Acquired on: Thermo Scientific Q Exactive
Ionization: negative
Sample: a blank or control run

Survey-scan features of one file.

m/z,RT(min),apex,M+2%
506.900,15.32,2.9e5,-
484.918,15.32,2.4e5,-
412.991,15.32,1.6e5,-
203.032,15.32,1.5e5,-
115.040,15.33,4.3e5,-
87.045,15.33,1.8e5,-
224.999,15.33,1.5e5,-
109.040,15.33,5.2e4,-
588.903,15.33,2.4e5,-
566.921,15.33,1.4e5,-
262.980,15.33,1.4e5,-
141.066,15.34,2.8e5,-
598.953,15.34,1.9e5,-
294.179,15.34,1.3e5,-
508.937,15.34,4.7e4,-
615.953,15.34,1.4e5,-
140.798,15.34,1.3e5,-
672.942,15.34,6.6e4,-
197.048,15.35,4.4e5,-
82.003,15.35,3.5e5,-
117.001,15.35,1.5e5,-
135.045,15.35,1.4e5,-
183.013,15.35,1.2e5,-
215.014,15.35,2.6e5,-
137.027,15.35,2.2e5,-
227.005,15.35,1.8e5,-
656.912,15.35,6.3e4,-
166.983,15.36,3.8e5,-
225.994,15.36,3.6e5,-
76.970,15.36,2.7e5,-
83.025,15.36,2.3e5,-
267.090,15.36,2.2e5,-
181.086,15.36,1.1e5,-
235.121,15.36,5.8e4,-
143.107,15.36,3.1e5,-
142.074,15.36,2.7e5,-
101.006,15.36,2.4e5,-
462.937,15.36,1.1e5,-
180.931,15.36,1.0e5,-
93.034,15.36,9.0e4,-
